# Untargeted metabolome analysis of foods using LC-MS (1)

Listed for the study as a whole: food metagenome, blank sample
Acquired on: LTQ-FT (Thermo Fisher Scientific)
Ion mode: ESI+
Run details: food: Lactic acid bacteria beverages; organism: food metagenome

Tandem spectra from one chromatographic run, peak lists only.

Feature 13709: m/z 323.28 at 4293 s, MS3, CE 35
91.091; 136 | 107.402; 236 | 121.066; 148 | 135.381; 84 | 143.101; 278 | 155.229; 364 | 166.914; 92 | 169.040; 749 | 171.361; 119 | 183.153; 92
189.029; 150 | 193.151; 167 | 197.135; 985 | 210.681; 213 | 227.338; 165 | 239.120; 171 | 247.258; 1000 | 265.135; 94 | 272.959; 107 | 281.674; 81
287.245; 395 | 305.373; 917

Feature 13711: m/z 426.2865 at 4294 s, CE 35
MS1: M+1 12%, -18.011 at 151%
211.250; 250 | 263.111; 86 | 267.313; 80 | 281.318; 131 | 284.183; 270 | 302.842; 169 | 335.831; 240 | 338.220; 102 | 366.370; 196 | 373.158; 80
385.393; 122 | 389.672; 180 | 390.885; 296 | 396.284; 138 | 408.392; 1000

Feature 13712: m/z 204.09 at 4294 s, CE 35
83.947; 40 | 96.024; 106 | 96.953; 24 | 98.965; 24 | 113.911; 574 | 125.987; 466 | 126.902; 53 | 138.005; 218 | 143.985; 1000 | 145.019; 33
150.002; 65 | 156.065; 256 | 162.120; 30 | 162.860; 38 | 167.996; 826 | 174.044; 23 | 186.022; 373 | 187.025; 28

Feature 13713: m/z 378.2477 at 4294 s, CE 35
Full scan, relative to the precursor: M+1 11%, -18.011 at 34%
115.144; 240 | 131.023; 640 | 136.985; 700 | 149.167; 171 | 176.965; 169 | 184.197; 327 | 192.864; 167 | 199.231; 122 | 215.973; 180 | 228.752; 110
238.138; 145 | 243.233; 187 | 264.739; 143 | 266.837; 168 | 286.339; 220 | 309.306; 445 | 315.252; 131 | 328.737; 522 | 336.977; 326 | 340.156; 143
343.312; 404 | 360.994; 1000

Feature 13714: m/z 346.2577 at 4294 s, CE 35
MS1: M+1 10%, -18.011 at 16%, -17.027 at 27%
119.069; 153 | 161.181; 157 | 182.869; 208 | 186.892; 91 | 197.130; 138 | 209.015; 266 | 212.174; 112 | 223.277; 195 | 235.080; 179 | 239.186; 180
240.052; 100 | 241.270; 403 | 269.289; 148 | 275.284; 946 | 280.145; 88 | 289.177; 156 | 297.052; 343 | 314.935; 290 | 322.337; 384 | 327.020; 101
328.349; 617 | 329.145; 1000

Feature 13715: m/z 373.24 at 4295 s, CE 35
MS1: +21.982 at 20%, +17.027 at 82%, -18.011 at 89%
214.889; 79 | 255.106; 41 | 261.321; 23 | 265.181; 123 | 271.231; 63 | 279.230; 72 | 283.162; 40 | 295.072; 50 | 310.235; 21 | 324.344; 27
327.113; 34 | 337.359; 87 | 342.346; 24 | 355.156; 1000 | 355.766; 22

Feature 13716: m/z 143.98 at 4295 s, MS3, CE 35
101.304; 46 | 125.974; 1000

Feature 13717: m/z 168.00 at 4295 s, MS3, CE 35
110.002; 1000 | 126.096; 266 | 127.014; 608 | 137.969; 249 | 149.950; 596

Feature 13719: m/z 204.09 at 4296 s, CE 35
84.884; 42 | 113.942; 406 | 126.012; 365 | 126.955; 80 | 138.035; 174 | 143.991; 958 | 145.048; 44 | 149.940; 58 | 155.945; 285 | 162.029; 43
167.953; 1000 | 186.096; 529 | 187.012; 24

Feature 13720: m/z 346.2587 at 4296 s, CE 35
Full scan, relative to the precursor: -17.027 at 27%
128.093; 160 | 161.107; 181 | 169.128; 258 | 170.984; 214 | 176.963; 141 | 180.958; 174 | 187.121; 258 | 195.108; 261 | 223.229; 245 | 239.178; 261
253.101; 288 | 254.972; 308 | 265.299; 166 | 293.156; 787 | 297.046; 721 | 310.252; 749 | 311.213; 628 | 329.264; 1000

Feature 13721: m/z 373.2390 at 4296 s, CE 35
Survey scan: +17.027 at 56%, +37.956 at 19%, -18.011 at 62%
131.007; 95 | 138.061; 43 | 153.021; 43 | 171.096; 20 | 181.069; 178 | 191.177; 56 | 215.167; 30 | 255.157; 27 | 261.226; 54 | 267.184; 62
273.242; 39 | 280.868; 85 | 295.684; 49 | 297.090; 33 | 309.038; 151 | 319.083; 23 | 326.094; 30 | 327.147; 83 | 337.355; 97 | 341.856; 56
343.351; 63 | 355.333; 1000

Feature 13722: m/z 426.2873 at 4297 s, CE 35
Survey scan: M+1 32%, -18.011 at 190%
165.055; 163 | 237.027; 272 | 408.214; 1000 | 409.011; 122

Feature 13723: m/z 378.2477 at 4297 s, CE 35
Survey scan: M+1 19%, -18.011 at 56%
122.959; 283 | 153.101; 109 | 161.166; 51 | 183.189; 84 | 184.929; 145 | 195.157; 46 | 210.242; 67 | 215.220; 79 | 229.247; 58 | 234.864; 254
259.220; 96 | 279.105; 95 | 288.014; 56 | 291.065; 108 | 292.098; 75 | 300.146; 211 | 329.147; 329 | 333.084; 117 | 342.957; 1000 | 347.087; 63
360.446; 764 | 361.260; 182

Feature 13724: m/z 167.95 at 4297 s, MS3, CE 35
83.955; 90 | 107.742; 48 | 110.086; 338 | 122.174; 34 | 126.029; 732 | 127.082; 209 | 137.947; 456 | 150.000; 1000 | 165.127; 74

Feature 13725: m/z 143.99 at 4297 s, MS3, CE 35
125.994; 1000

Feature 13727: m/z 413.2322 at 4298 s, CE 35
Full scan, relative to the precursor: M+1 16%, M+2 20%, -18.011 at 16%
209.129; 104 | 213.205; 57 | 239.756; 98 | 241.287; 99 | 255.278; 106 | 262.204; 78 | 268.725; 96 | 269.339; 88 | 271.280; 81 | 279.234; 59
281.835; 87 | 285.231; 136 | 291.305; 184 | 295.249; 139 | 299.024; 174 | 311.348; 107 | 325.252; 403 | 327.214; 81 | 339.173; 168 | 353.833; 53
356.783; 81 | 395.329; 1000

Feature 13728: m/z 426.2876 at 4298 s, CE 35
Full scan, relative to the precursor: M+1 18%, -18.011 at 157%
137.087; 122 | 191.090; 156 | 201.117; 270 | 263.231; 156 | 328.221; 71 | 362.883; 365 | 365.695; 400 | 367.451; 577 | 373.392; 340 | 379.276; 96
391.183; 213 | 408.040; 1000 | 408.683; 200 | 410.800; 144

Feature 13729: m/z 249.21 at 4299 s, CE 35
114.937; 136 | 117.040; 267 | 122.981; 32 | 161.038; 130 | 172.900; 1000 | 174.976; 124 | 191.161; 141 | 231.026; 160

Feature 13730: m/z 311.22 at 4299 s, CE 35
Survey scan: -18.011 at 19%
247.166; 26 | 250.976; 26 | 253.148; 31 | 257.134; 39 | 265.066; 81 | 267.094; 23 | 269.019; 29 | 275.216; 159 | 283.156; 23 | 293.186; 1000

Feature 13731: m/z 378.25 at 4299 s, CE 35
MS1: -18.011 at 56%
117.107; 101 | 123.133; 142 | 128.935; 122 | 135.074; 98 | 139.039; 107 | 141.012; 104 | 169.163; 96 | 177.088; 124 | 181.068; 100 | 188.998; 108
195.201; 191 | 242.934; 113 | 277.130; 111 | 289.150; 322 | 290.301; 87 | 292.311; 134 | 319.384; 214 | 329.106; 289 | 342.718; 971 | 348.053; 142
360.312; 1000 | 361.202; 855

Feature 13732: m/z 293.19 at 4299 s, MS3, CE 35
155.005; 305 | 195.322; 541 | 196.710; 385 | 230.518; 110 | 275.269; 1000

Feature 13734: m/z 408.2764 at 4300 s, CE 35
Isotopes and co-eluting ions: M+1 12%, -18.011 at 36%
119.007; 148 | 140.973; 117 | 147.062; 201 | 197.142; 117 | 200.784; 372 | 209.212; 92 | 229.263; 195 | 252.171; 204 | 255.258; 92 | 259.122; 82
262.284; 101 | 279.061; 278 | 285.163; 368 | 318.952; 127 | 323.299; 457 | 355.272; 332 | 370.257; 233 | 372.864; 181 | 376.890; 149 | 377.823; 102
390.406; 1000 | 391.196; 522

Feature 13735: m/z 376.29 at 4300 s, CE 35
121.037; 52 | 125.011; 170 | 154.978; 147 | 168.814; 306 | 184.980; 263 | 199.045; 88 | 206.995; 110 | 258.324; 119 | 271.171; 151 | 277.332; 171
298.000; 141 | 302.314; 144 | 313.142; 323 | 319.322; 165 | 320.100; 447 | 321.284; 261 | 327.213; 271 | 335.168; 418 | 340.994; 653 | 358.224; 1000
359.083; 758 | 364.940; 156

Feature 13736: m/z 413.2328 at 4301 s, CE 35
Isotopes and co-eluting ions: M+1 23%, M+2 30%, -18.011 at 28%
170.824; 78 | 198.164; 88 | 234.078; 75 | 241.274; 133 | 257.287; 106 | 263.091; 104 | 282.046; 98 | 283.325; 119 | 284.114; 89 | 299.024; 245
313.199; 117 | 323.376; 82 | 325.264; 199 | 327.237; 85 | 339.401; 214 | 340.008; 68 | 341.404; 63 | 342.276; 98 | 365.711; 69 | 377.467; 187
395.253; 1000 | 404.382; 110

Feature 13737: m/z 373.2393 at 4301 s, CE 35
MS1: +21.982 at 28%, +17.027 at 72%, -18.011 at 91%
139.159; 25 | 173.002; 35 | 173.931; 29 | 206.237; 61 | 219.043; 29 | 233.031; 195 | 239.279; 57 | 249.163; 81 | 249.795; 85 | 271.003; 137
279.232; 50 | 281.286; 245 | 282.959; 193 | 298.875; 57 | 304.952; 64 | 309.757; 34 | 319.300; 40 | 337.230; 105 | 338.118; 105 | 344.742; 43
355.375; 1000 | 356.150; 233

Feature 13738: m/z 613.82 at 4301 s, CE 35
325.319; 355 | 514.582; 161 | 536.037; 383 | 551.474; 1000 | 555.729; 392 | 564.643; 586 | 582.388; 119 | 595.155; 562

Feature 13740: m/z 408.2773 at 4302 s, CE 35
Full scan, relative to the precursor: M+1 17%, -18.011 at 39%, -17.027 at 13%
161.140; 539 | 207.143; 318 | 244.913; 978 | 342.959; 244 | 359.183; 667 | 365.304; 185 | 376.700; 1000 | 390.686; 704

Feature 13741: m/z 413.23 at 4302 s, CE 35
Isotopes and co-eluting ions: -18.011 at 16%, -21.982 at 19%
213.130; 43 | 225.827; 43 | 253.063; 48 | 255.286; 205 | 265.115; 141 | 268.945; 98 | 279.066; 96 | 285.146; 68 | 291.323; 114 | 293.130; 37
296.303; 97 | 297.293; 70 | 299.277; 68 | 311.029; 40 | 313.315; 57 | 319.257; 86 | 327.293; 136 | 340.113; 57 | 355.140; 37 | 367.274; 69
395.305; 1000 | 396.419; 68

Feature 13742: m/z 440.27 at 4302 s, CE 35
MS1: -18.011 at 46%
151.101; 215 | 167.070; 293 | 179.104; 183 | 181.057; 434 | 217.190; 685 | 273.204; 241 | 277.132; 319 | 282.851; 244 | 295.356; 190 | 313.227; 247
348.226; 184 | 353.392; 202 | 357.222; 203 | 368.761; 167 | 386.918; 376 | 391.088; 154 | 396.409; 493 | 404.463; 190 | 421.501; 1000 | 422.513; 812
423.372; 169 | 431.981; 280

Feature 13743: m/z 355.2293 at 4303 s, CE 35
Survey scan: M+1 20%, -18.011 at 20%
142.079; 28 | 199.079; 30 | 200.960; 68 | 225.106; 32 | 253.108; 27 | 267.076; 47 | 275.109; 26 | 281.320; 42 | 313.728; 302 | 337.339; 1000

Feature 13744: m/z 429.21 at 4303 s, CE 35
132.887; 219 | 167.114; 246 | 199.125; 675 | 227.196; 194 | 239.044; 253 | 271.186; 332 | 281.288; 147 | 287.162; 278 | 299.264; 188 | 323.191; 161
333.356; 583 | 355.307; 521 | 366.291; 599 | 381.401; 387 | 383.216; 540 | 384.127; 1000 | 393.229; 333 | 394.317; 438 | 399.007; 270 | 410.173; 295
411.041; 172 | 412.350; 732

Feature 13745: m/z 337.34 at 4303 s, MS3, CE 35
123.114; 33 | 131.140; 94 | 151.230; 30 | 176.960; 60 | 181.136; 139 | 187.405; 71 | 195.319; 48 | 219.340; 104 | 239.045; 45 | 243.305; 291
247.216; 42 | 261.465; 127 | 277.193; 100 | 290.982; 45 | 295.314; 51 | 301.514; 123 | 309.181; 62 | 319.278; 1000

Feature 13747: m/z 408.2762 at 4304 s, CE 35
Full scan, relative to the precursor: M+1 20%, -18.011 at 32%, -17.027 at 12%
126.989; 99 | 171.212; 178 | 197.164; 367 | 204.154; 84 | 257.293; 143 | 271.028; 76 | 283.119; 149 | 305.255; 91 | 323.160; 1000 | 341.346; 832
359.118; 339 | 372.975; 180 | 390.914; 502

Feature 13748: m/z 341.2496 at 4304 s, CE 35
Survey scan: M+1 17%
307.016; 39 | 325.317; 1000

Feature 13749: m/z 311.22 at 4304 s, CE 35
157.190; 25 | 191.154; 21 | 200.784; 21 | 239.301; 42 | 246.956; 23 | 253.241; 92 | 265.243; 32 | 267.196; 20 | 269.129; 63 | 275.136; 155
293.184; 1000 | 302.365; 22

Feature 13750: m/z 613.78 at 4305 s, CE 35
443.420; 310 | 492.306; 82 | 505.457; 65 | 575.307; 123 | 598.935; 1000

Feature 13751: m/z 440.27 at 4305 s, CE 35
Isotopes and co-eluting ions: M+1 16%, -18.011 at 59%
136.849; 224 | 139.043; 160 | 211.009; 933 | 258.215; 519 | 306.303; 159 | 323.047; 72 | 351.223; 200 | 355.283; 237 | 366.023; 583 | 390.971; 1000
399.268; 446 | 404.291; 392 | 422.159; 938 | 431.176; 991

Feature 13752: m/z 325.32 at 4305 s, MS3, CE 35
95.008; 202 | 108.897; 43 | 123.271; 68 | 129.116; 109 | 133.152; 77 | 142.694; 100 | 144.991; 167 | 149.134; 161 | 156.887; 75 | 168.935; 30
170.977; 94 | 177.303; 40 | 183.229; 147 | 197.186; 89 | 211.078; 35 | 225.079; 97 | 247.213; 788 | 269.468; 165 | 279.259; 81 | 289.238; 161
307.360; 1000

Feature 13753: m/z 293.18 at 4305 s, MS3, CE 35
145.185; 32 | 159.198; 37 | 160.999; 48 | 165.179; 30 | 175.351; 28 | 193.030; 49 | 199.150; 42 | 205.244; 50 | 206.995; 30 | 209.164; 74
217.066; 35 | 221.193; 75 | 225.332; 30 | 233.309; 93 | 235.201; 128 | 237.432; 62 | 239.312; 71 | 247.235; 85 | 249.399; 34 | 251.261; 54
257.112; 33 | 275.213; 1000

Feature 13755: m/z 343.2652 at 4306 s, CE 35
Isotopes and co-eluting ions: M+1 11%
307.197; 24 | 325.232; 1000

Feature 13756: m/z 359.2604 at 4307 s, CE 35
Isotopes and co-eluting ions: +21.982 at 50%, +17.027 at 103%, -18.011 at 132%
247.206; 22 | 251.318; 79 | 265.289; 22 | 269.011; 42 | 275.242; 32 | 310.031; 81 | 312.342; 20 | 323.293; 91 | 328.213; 27 | 331.091; 32
341.314; 1000 | 342.132; 27

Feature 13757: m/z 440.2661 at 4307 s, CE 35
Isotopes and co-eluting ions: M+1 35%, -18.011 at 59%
133.021; 152 | 142.926; 270 | 156.878; 250 | 173.151; 135 | 197.101; 226 | 214.170; 155 | 215.267; 125 | 223.203; 124 | 231.853; 359 | 277.285; 473
296.942; 146 | 325.211; 187 | 343.138; 124 | 373.314; 473 | 384.182; 489 | 399.441; 236 | 404.365; 323 | 405.148; 359 | 421.320; 635 | 422.207; 1000
422.816; 513 | 431.476; 455

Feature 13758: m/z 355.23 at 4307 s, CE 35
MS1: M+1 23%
225.249; 30 | 227.114; 32 | 239.180; 22 | 243.168; 23 | 261.234; 49 | 297.223; 25 | 313.359; 108 | 313.960; 195 | 319.291; 37 | 331.763; 26
337.284; 1000

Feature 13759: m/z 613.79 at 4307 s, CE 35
338.017; 120 | 345.135; 675 | 407.235; 108 | 433.317; 322 | 465.513; 858 | 515.280; 477 | 532.428; 426 | 576.439; 350 | 595.373; 1000 | 596.399; 318
601.845; 739

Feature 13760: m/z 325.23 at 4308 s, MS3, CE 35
109.056; 43 | 116.912; 28 | 128.962; 33 | 143.076; 37 | 155.043; 83 | 157.121; 28 | 163.124; 29 | 167.179; 43 | 168.956; 28 | 183.136; 67
185.092; 45 | 194.995; 29 | 225.227; 127 | 237.110; 24 | 239.195; 25 | 247.303; 355 | 265.086; 45 | 279.406; 39 | 283.210; 29 | 285.786; 37
297.325; 28 | 307.313; 1000

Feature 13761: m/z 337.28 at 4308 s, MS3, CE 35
109.097; 211 | 145.098; 100 | 160.175; 85 | 161.167; 199 | 183.135; 228 | 185.181; 107 | 193.168; 170 | 196.933; 143 | 198.928; 136 | 201.012; 135
211.090; 83 | 213.042; 188 | 219.258; 246 | 237.217; 91 | 239.124; 70 | 243.266; 209 | 273.054; 106 | 283.410; 109 | 295.611; 138 | 301.241; 217
319.212; 1000 | 337.279; 166

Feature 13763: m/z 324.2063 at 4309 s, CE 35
212.076; 36 | 268.177; 1000

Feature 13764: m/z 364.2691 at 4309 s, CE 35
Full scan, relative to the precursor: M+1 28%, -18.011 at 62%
120.914; 88 | 131.114; 155 | 146.921; 87 | 149.180; 82 | 151.011; 86 | 155.043; 72 | 161.102; 77 | 164.999; 61 | 185.123; 68 | 203.051; 113
211.119; 204 | 214.107; 91 | 223.150; 70 | 235.234; 87 | 277.341; 102 | 305.246; 288 | 317.972; 111 | 327.701; 128 | 328.702; 122 | 336.204; 75
346.134; 1000 | 347.086; 237

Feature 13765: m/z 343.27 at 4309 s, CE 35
307.264; 43 | 325.310; 1000

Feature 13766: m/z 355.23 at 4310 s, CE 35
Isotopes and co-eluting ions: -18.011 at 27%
210.864; 31 | 227.187; 50 | 261.252; 28 | 267.199; 32 | 281.192; 22 | 295.316; 41 | 309.313; 31 | 313.380; 70 | 314.026; 89 | 319.212; 52
327.321; 45 | 337.307; 1000

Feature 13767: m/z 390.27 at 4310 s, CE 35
141.134; 46 | 182.138; 23 | 242.959; 25 | 255.205; 22 | 272.953; 32 | 312.833; 55 | 326.963; 68 | 341.319; 1000 | 355.188; 531 | 359.102; 282
365.276; 27 | 372.027; 76 | 373.076; 300

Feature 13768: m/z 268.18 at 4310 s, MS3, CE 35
212.044; 1000 | 252.125; 31

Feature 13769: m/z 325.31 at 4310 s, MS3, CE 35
109.003; 57 | 124.853; 80 | 128.837; 61 | 133.145; 61 | 136.813; 62 | 150.963; 68 | 155.203; 64 | 156.880; 90 | 164.923; 191 | 170.964; 58
174.938; 55 | 179.067; 92 | 185.208; 59 | 197.244; 61 | 207.164; 68 | 211.116; 175 | 225.198; 148 | 247.270; 326 | 289.428; 146 | 295.232; 93
297.367; 87 | 307.262; 1000

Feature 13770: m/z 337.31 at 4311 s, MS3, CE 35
118.973; 81 | 141.107; 44 | 144.945; 118 | 159.143; 67 | 185.083; 98 | 187.104; 73 | 189.110; 42 | 201.306; 251 | 207.165; 54 | 220.792; 110
222.949; 42 | 231.136; 74 | 239.242; 81 | 243.362; 191 | 252.822; 72 | 261.360; 31 | 280.878; 27 | 295.301; 45 | 301.229; 142 | 309.227; 69
319.104; 1000 | 319.778; 74

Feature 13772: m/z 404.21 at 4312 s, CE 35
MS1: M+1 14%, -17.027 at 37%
181.074; 36 | 243.173; 53 | 274.781; 20 | 337.236; 386 | 355.175; 916 | 369.216; 57 | 387.201; 1000

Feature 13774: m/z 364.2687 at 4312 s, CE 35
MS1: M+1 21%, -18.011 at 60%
128.925; 23 | 131.046; 46 | 134.882; 180 | 137.171; 68 | 151.089; 72 | 153.110; 133 | 174.804; 36 | 176.974; 58 | 203.217; 207 | 211.050; 130
225.190; 150 | 274.125; 164 | 276.229; 119 | 277.184; 305 | 295.136; 117 | 297.226; 24 | 305.237; 312 | 323.238; 22 | 329.066; 105 | 345.118; 57
346.221; 1000 | 347.024; 735

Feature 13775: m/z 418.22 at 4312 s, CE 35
266.896; 50 | 281.093; 44 | 336.901; 39 | 354.800; 33 | 369.180; 49 | 387.190; 1000 | 400.737; 28

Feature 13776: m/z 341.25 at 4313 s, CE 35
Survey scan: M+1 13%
169.085; 23 | 186.879; 22 | 231.001; 21 | 295.153; 28 | 299.050; 26 | 305.340; 33 | 323.242; 1000

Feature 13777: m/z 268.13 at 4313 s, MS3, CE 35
212.056; 1000 | 252.124; 118

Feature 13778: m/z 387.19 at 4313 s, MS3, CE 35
121.178; 26 | 126.919; 212 | 129.162; 42 | 137.162; 95 | 144.982; 127 | 203.121; 52 | 214.634; 50 | 233.044; 228 | 244.871; 85 | 263.054; 605
264.950; 125 | 281.048; 1000 | 369.294; 123

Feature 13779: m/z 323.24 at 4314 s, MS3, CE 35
92.990; 156 | 109.099; 111 | 119.173; 93 | 120.975; 210 | 129.032; 84 | 168.960; 236 | 183.122; 409 | 184.244; 148 | 189.306; 140 | 191.210; 165
195.251; 194 | 197.113; 385 | 213.217; 76 | 217.589; 85 | 245.506; 120 | 247.175; 520 | 249.312; 94 | 259.381; 91 | 281.241; 116 | 287.134; 120
295.264; 69 | 305.191; 1000

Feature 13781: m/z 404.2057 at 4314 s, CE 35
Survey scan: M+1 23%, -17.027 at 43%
337.239; 224 | 355.205; 490 | 369.385; 26 | 373.216; 36 | 387.132; 1000

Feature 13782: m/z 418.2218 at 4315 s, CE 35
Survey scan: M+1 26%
281.046; 42 | 355.228; 41 | 369.250; 59 | 387.205; 1000
